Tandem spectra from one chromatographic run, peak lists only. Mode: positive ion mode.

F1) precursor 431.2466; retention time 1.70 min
70.0649 17
84.0426 10
86.1000 14
127.0453 7
147.0752 14
152.1075 8
157.0961 6
159.1043 6
164.9983 8
171.1241 8
181.0928 7
187.1433 13
204.1359 6
215.1300 8
217.1182 100
218.1224 15
240.1403 8
244.1176 11
257.1032 9
269.1166 7
284.1376 6
288.1486 9
318.1602 7
319.1729 7
320.1644 7
322.0948 10
332.1474 6
342.1659 12
353.0035 8
384.1154 10
412.1036 5
429.2554 10

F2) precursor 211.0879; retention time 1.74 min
103.0542 7
110.0737 3
115.9340 7
119.0568 6
141.0545 8
155.1476 5
156.0747 3
160.0658 3
167.0597 4
168.0666 100
169.0706 5
181.0756 5
182.0783 8
183.0889 35
184.0860 2
190.1409 4
196.0628 31
197.0698 8

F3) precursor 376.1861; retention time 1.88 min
70.0649 13
109.0729 11
125.0702 14
132.0655 12
135.0947 14
136.0728 20
142.0556 10
147.0520 14
153.0985 19
154.0986 22
155.0840 14
160.0739 11
181.0962 16
182.0704 15
183.0624 10
187.1033 11
199.0847 16
211.1396 14
217.0905 11
218.1003 13
221.1173 11
229.1500 95
230.1611 23
236.1173 17
239.1339 78
240.1353 11
247.1144 14
248.1813 10
263.1066 10
267.1349 12
294.1822 29
311.1050 12
312.1897 100
313.1804 27
324.1571 11
345.0961 13

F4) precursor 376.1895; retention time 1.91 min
107.0456 9
125.0703 30
126.0774 14
129.1012 7
133.1004 8
136.0878 7
142.0121 7
148.0637 7
153.0975 27
154.1119 14
155.0815 11
163.0800 8
181.0989 21
182.0635 9
183.0746 8
183.1528 8
192.1503 8
197.1301 8
200.0765 15
215.1266 7
217.0971 11
229.1539 62
230.1600 13
239.1372 100
240.1405 15
241.1491 10
245.0847 7
250.1701 11
266.1781 11
267.1557 7
276.1821 8
294.1785 30
295.1737 8
312.1910 57
313.1916 21
341.1559 18

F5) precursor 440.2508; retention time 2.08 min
70.0649 11
107.0918 7
116.0771 17
125.0754 9
127.0670 7
139.0894 9
156.0832 7
167.0717 9
171.0737 26
174.0351 10
183.1482 42
184.1095 44
185.1055 8
195.0738 10
196.0612 30
197.0675 14
205.0934 9
208.0524 7
211.1422 48
212.1021 100
213.0920 30
225.1602 8
226.1177 9
229.1516 42
230.1189 22
231.1003 11
245.1409 10
247.1046 7
298.0902 9
310.1445 17
326.1986 16
327.1684 36
339.2482 11
369.0748 9
423.2285 8
440.2468 13

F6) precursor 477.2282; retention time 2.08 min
82.0620 10
86.1001 9
111.0926 8
141.0636 8
150.0521 40
151.0608 33
157.0980 23
160.0902 10
168.0709 20
175.1215 8
181.0894 8
183.1488 31
185.0861 11
188.0375 18
189.0528 8
214.0534 41
215.0591 10
226.0794 8
229.1520 100
230.1505 9
237.1236 12
244.1018 8
247.1186 11
249.0892 34
253.0821 8
261.1357 9
265.1164 9
266.1241 8
282.1107 10
341.1528 9
351.0901 10
369.2166 9
378.1362 12
379.1472 8
389.2169 8
413.2304 12

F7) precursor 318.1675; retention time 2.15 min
84.0834 8
85.0799 9
98.0565 15
110.0736 14
116.0438 7
120.0813 21
123.1175 8
125.0658 9
126.0700 7
131.0880 12
147.1100 21
153.1019 13
157.0980 14
173.0976 10
176.0672 10
181.0971 15
182.0900 9
184.1072 9
188.0634 21
199.1175 7
208.1073 8
209.1384 8
214.0618 7
215.1169 9
216.1184 9
217.1275 7
227.1188 53
228.1130 11
244.1663 30
246.0732 8
250.1596 7
255.1029 35
282.1569 10
300.1696 100
301.1724 35
311.1722 7

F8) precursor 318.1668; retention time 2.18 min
70.0648 8
84.0484 6
87.0548 5
97.0807 7
102.0344 8
103.0477 6
114.0612 7
120.0807 24
123.1176 9
125.0706 17
128.0603 6
129.0991 12
130.0697 5
131.0565 5
147.1104 8
153.1001 11
172.0143 7
181.0934 23
192.0441 5
200.0762 7
203.1135 5
209.1237 7
215.1151 8
217.1324 13
224.0995 6
227.1157 67
228.1097 8
229.1237 8
244.1649 29
254.1422 6
255.1254 12
260.0550 8
272.1364 6
300.1724 100
301.1710 38
302.1795 10

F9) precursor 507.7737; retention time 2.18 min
116.0713 8
155.1021 11
159.0835 14
163.0827 11
169.1339 12
181.1013 9
182.0993 11
183.1472 23
191.0775 16
208.1015 21
217.1173 100
218.1206 14
226.1218 9
227.1057 15
235.1187 16
237.1143 13
249.0976 12
264.1414 9
265.1161 9
266.1236 36
267.1229 17
272.1390 14
301.1525 9
314.1675 55
315.1673 9
320.6776 8
328.1834 39
335.1686 9
345.1622 17
346.1505 19
363.1797 34
364.1806 17
446.2207 9
447.2148 9
474.2083 25
475.2142 14

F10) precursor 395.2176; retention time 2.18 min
70.0766 11
110.0715 98
120.0813 15
130.0515 9
138.0714 10
155.0939 54
156.0910 13
181.0967 15
197.0672 10
199.1003 15
207.1084 11
209.0984 9
211.1401 18
217.1156 51
220.1221 15
221.1152 9
226.1138 12
231.0857 10
235.1160 9
238.1302 9
248.1163 15
249.0998 33
258.1363 12
265.0944 9
266.1234 100
267.1278 15
279.1466 9
296.1622 9
300.1413 9
307.1823 9
319.1841 10
322.1771 18
323.1708 9
328.1387 15
339.1931 15
345.1613 18

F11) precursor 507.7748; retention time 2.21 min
70.0651 23
101.0721 16
110.0720 30
155.0908 8
173.0859 8
181.0992 9
183.1485 12
191.0798 20
192.0835 10
207.1171 12
208.1073 10
209.0895 7
211.1404 7
217.1176 100
218.1208 14
223.1204 12
235.1182 9
237.1119 12
246.1196 16
249.0980 7
266.1237 43
314.1722 68
315.1787 7
318.1566 14
327.1551 11
328.1789 17
328.6834 9
345.1722 21
346.1476 27
363.1787 39
364.1785 8
446.2111 17
473.2292 16
474.2091 40
475.2111 8
491.2262 15

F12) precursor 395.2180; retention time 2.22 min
70.0702 7
110.0722 87
122.0731 8
123.0610 9
130.0515 9
155.0920 79
156.0905 12
164.0743 9
178.1256 12
181.0994 10
183.1433 16
199.1063 14
200.9516 9
207.1188 16
208.1035 10
211.1423 15
212.1425 7
217.1136 64
221.0985 11
225.1408 8
229.1441 16
235.1136 13
238.1279 15
248.1229 19
249.0960 31
266.1246 100
267.1256 16
296.1532 12
300.1402 10
314.1662 10
328.1448 12
334.1883 10
339.1936 8
345.1678 13
346.1611 13
363.1725 14

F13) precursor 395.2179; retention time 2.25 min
70.0676 31
84.0426 7
98.0629 9
110.0730 100
112.0823 7
120.0815 12
126.0560 8
155.0903 55
169.0581 8
175.1164 8
183.1466 21
191.0739 9
193.1303 17
199.0949 10
207.1177 9
217.1150 66
221.0988 20
229.1529 11
230.1517 7
234.1441 8
238.1143 10
239.1269 8
245.1197 15
248.1155 13
249.0946 34
250.1006 8
266.1216 65
276.7831 8
300.1518 9
314.1636 15
322.1804 8
328.1433 11
330.1795 10
345.1557 10
346.1564 9
363.1814 25

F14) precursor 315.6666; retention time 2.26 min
70.0649 54
84.0453 13
98.0629 11
103.0478 9
110.0712 18
113.0697 11
120.0786 13
125.0663 9
129.0977 26
130.0616 14
137.1010 10
147.0753 11
153.0989 28
155.1171 13
169.1360 20
173.1365 11
181.0965 10
182.0842 9
183.1107 9
201.1249 27
203.1124 11
211.1439 10
217.1330 17
219.1183 9
227.1172 25
228.1111 13
240.1365 10
244.1616 57
254.1175 17
255.1142 18
258.1495 10
274.1383 12
282.1536 10
300.1725 100
301.1764 18
304.1689 9

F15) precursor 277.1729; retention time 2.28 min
70.0674 29
72.0852 5
83.0698 4
84.0426 24
85.0389 4
86.0956 22
87.0966 4
98.0618 14
115.0872 10
116.0715 4
130.0505 27
137.0770 8
139.0784 4
147.0753 33
148.0975 5
151.1232 5
152.1271 4
165.1423 12
167.1506 4
169.1319 32
176.0930 7
181.1359 5
183.1492 100
184.1481 6
194.1508 4
197.1296 9
198.1339 5
201.1238 5
211.1405 38
212.1467 8
213.1448 8
225.1222 5
227.1018 15
229.0411 4
244.1298 14
264.2072 14

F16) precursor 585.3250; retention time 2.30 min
70.0650 7
118.0853 14
120.0815 7
183.1530 12
186.0762 7
195.0805 8
198.1198 18
211.1442 37
226.1168 100
227.1000 8
229.1297 11
240.0952 13
244.1357 9
247.1266 9
258.1063 13
269.1065 7
321.1953 9
327.1714 7
339.1732 7
354.1786 8
355.1636 66
357.1778 28
372.1756 7
375.1856 19
376.1869 9
404.1719 7
428.2133 7
455.2319 11
468.2404 34
469.2622 7
472.2320 49
473.2429 14
486.2661 10
543.8568 8
583.4232 9
585.3237 18

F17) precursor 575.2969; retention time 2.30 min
70.0687 12
84.0427 6
120.0839 20
126.0489 9
145.1185 6
147.0754 8
173.0863 6
195.1129 6
198.1201 9
202.1285 11
216.0974 12
217.1306 80
218.1365 14
226.1155 17
234.1070 15
244.1292 28
245.1295 43
246.1038 7
263.1070 9
266.1036 9
289.1020 6
304.2083 7
305.1607 6
314.1305 7
323.1714 14
331.1579 54
332.1689 7
342.1802 9
350.2075 16
428.2121 100
429.2233 19
447.2553 15
448.2559 10
462.2242 6
518.2558 7
530.2955 17

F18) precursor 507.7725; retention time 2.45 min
110.0720 35
125.0703 37
129.1084 17
155.0907 34
169.1316 18
181.0953 33
182.0967 14
195.1136 23
207.1217 33
208.1050 19
215.1329 17
217.1171 100
227.1088 20
235.1177 19
237.1129 15
239.1241 20
244.1674 18
246.1208 22
249.0924 33
266.1251 49
272.1381 17
274.1593 14
280.1362 17
286.1505 26
300.1415 19
314.1700 51
315.1674 19
328.1771 49
345.1652 17
346.1507 40
347.1421 17
363.1748 36
392.1639 20
407.2452 25
474.2136 32
475.2107 19

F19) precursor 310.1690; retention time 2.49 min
70.0662 42
71.0606 8
84.0810 33
97.9933 7
98.0627 7
103.0476 8
104.0524 48
120.0822 29
129.0995 9
130.0848 19
135.0856 9
139.1231 6
146.0564 8
147.1123 44
153.1368 9
154.1016 8
163.0877 7
167.1501 8
182.0889 13
186.1104 7
209.1219 10
217.1301 47
218.1304 19
221.0563 8
226.1514 25
227.1306 16
228.1002 7
244.1647 100
245.1528 24
246.1269 8
247.1400 9
254.1474 12
257.1232 9
300.1670 18
301.1710 18
308.1548 7

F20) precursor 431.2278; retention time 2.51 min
70.0648 10
84.0424 11
86.0940 8
99.0435 9
104.0515 9
116.0712 8
130.0659 8
141.1056 14
157.0798 8
158.0640 8
159.0030 8
159.0914 10
169.0905 19
188.0546 9
189.0831 10
217.1330 43
218.1380 9
225.0989 9
226.1510 14
229.1517 9
244.1644 100
245.1458 28
247.1040 8
253.1322 7
254.9813 10
265.0432 8
270.1287 17
286.1684 21
287.1443 8
307.0927 8
309.0954 8
324.2141 9
330.1098 10
358.2107 8
378.1913 10
391.2231 9

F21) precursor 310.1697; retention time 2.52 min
70.0656 23
84.0807 34
85.0832 6
100.0801 5
104.0539 22
106.0520 5
120.0820 36
121.0915 5
124.0812 5
126.0772 5
129.1010 18
130.0826 30
147.1115 81
148.1103 6
158.0961 7
167.0925 5
175.0959 5
176.0757 5
181.0988 8
184.0726 5
198.1693 7
199.1125 6
201.0989 13
204.1174 5
209.1199 10
217.1315 51
218.1397 10
218.2790 6
223.1367 5
226.1533 20
227.1414 5
244.1642 100
245.1550 30
253.1019 6
283.1389 6
300.1758 7

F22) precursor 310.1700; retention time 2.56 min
70.0662 33
84.0806 19
85.0799 5
87.0250 4
97.0618 4
101.1057 4
104.0509 13
113.0627 5
115.0572 4
120.0802 48
129.1034 15
130.0848 27
131.0856 4
132.0947 4
142.0630 5
147.1115 74
148.1122 11
153.1031 5
158.0079 4
164.0987 4
180.0647 4
181.0977 8
187.1292 6
199.1170 5
209.1219 9
213.1161 4
215.1311 5
217.1310 48
218.1303 5
226.1523 23
227.1435 6
244.1640 100
245.1542 15
254.1474 5
296.9901 4
300.1786 15

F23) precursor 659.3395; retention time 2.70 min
98.0632 5
100.0551 6
120.0833 19
121.0896 6
141.0988 12
147.0679 6
169.0975 43
188.0555 8
198.1342 5
199.1015 17
217.1368 7
218.1387 9
227.1029 31
228.1013 10
229.1187 24
244.1383 6
245.1263 15
288.1712 10
298.1552 9
316.1562 5
319.1511 7
327.1951 5
341.0124 5
344.1822 100
345.1733 19
374.1707 7
394.6947 5
413.2333 7
425.4092 5
446.3408 6
476.2083 6
477.2104 6
491.2441 21
527.2194 5
588.2961 8
659.3359 18

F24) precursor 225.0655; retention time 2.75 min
125.0347 6
128.0461 6
129.0433 4
130.0372 3
146.0645 3
152.0454 5
153.0482 3
154.0671 5
171.0504 3
178.0312 4
179.0585 100
180.0636 14
181.0735 5
197.0676 4
198.0620 4
199.0950 4
202.0921 5
207.0518 36
208.0502 10

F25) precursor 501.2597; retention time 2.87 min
70.0658 11
120.0865 6
136.0770 15
155.0820 15
183.1482 21
184.0751 5
186.0847 4
204.1368 5
205.1313 5
211.1438 4
213.0862 15
217.1317 4
224.1380 4
230.1125 100
231.1240 5
233.1260 20
234.1334 6
240.1657 8
245.1244 13
252.1328 12
257.1161 5
261.1235 18
269.1537 4
301.1921 12
302.1509 7
306.1669 5
329.1881 6
337.2200 23
342.1839 5
390.1792 5
399.2012 7
408.1955 5
415.1934 4
476.2488 8
477.2520 6
492.2669 4

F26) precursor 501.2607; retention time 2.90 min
70.0675 20
86.0973 9
120.0802 15
121.0893 7
127.0851 6
133.0622 5
136.0755 25
155.0795 26
156.0773 6
165.0639 5
172.1080 10
183.1469 24
186.0934 5
204.1340 8
213.0870 29
217.1287 13
224.1380 8
230.1126 100
231.1178 11
233.1285 15
240.1701 14
245.1281 13
252.1333 17
261.1250 37
262.1214 8
268.1533 9
301.1884 20
319.1389 5
329.1882 8
337.2262 29
365.2137 6
399.2006 11
408.1848 13
415.1906 7
416.1873 6
476.2487 7

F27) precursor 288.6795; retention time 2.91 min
70.0697 13
80.0480 9
83.0581 8
86.0980 13
96.0661 9
110.0708 100
111.0724 8
116.0729 19
122.9975 7
148.0509 7
176.0844 6
178.1329 61
179.1390 10
183.1437 13
206.1170 8
207.1277 7
209.9784 6
222.1575 6
223.1534 81
224.1603 17
227.1252 6
229.0698 7
233.1443 8
235.1781 6
251.1494 26
252.1768 10
269.3364 10
270.1844 7
285.1702 10

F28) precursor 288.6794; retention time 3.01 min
70.0667 16
82.0679 4
83.0640 5
86.0888 6
93.0480 6
95.0631 5
107.0589 5
110.0708 100
111.0774 13
112.0757 3
116.0686 14
138.0655 4
144.0838 3
146.0646 5
156.0834 5
161.1243 4
172.0772 6
178.1322 49
179.1317 9
183.0627 4
183.1524 3
184.0785 4
193.1325 6
195.1664 4
206.1214 5
211.1441 4
217.1040 4
223.1584 31
224.1608 6
233.1399 4
251.1479 23
252.1503 3
263.1381 4
269.1589 4
274.2019 3
286.1884 4

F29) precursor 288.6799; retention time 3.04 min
70.0664 7
82.0563 3
86.0951 10
93.0434 3
95.0610 10
97.0871 3
110.0729 100
116.0729 6
128.0533 3
136.0841 2
138.0557 4
147.0367 3
149.0998 3
161.1080 2
162.0560 3
173.0946 2
178.1348 37
179.1395 4
184.0903 3
193.1590 4
207.0424 2
207.1525 3
210.0708 3
218.1287 3
220.1480 3
222.1375 3
223.1536 48
224.1593 12
233.1093 2
234.1174 3
247.0445 3
251.1467 14

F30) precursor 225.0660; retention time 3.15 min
84.0777 2
110.0738 3
130.0412 3
145.0723 2
152.0495 13
153.0417 5
169.0678 3
170.0638 4
171.0500 8
178.0427 3
179.0585 100
180.0606 18
181.0700 10
189.0965 4
197.0699 11
207.0567 29
208.0593 3
209.0742 4
225.0628 13

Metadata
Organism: Pseudomonas aeruginosa
MS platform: microTOF LC
Run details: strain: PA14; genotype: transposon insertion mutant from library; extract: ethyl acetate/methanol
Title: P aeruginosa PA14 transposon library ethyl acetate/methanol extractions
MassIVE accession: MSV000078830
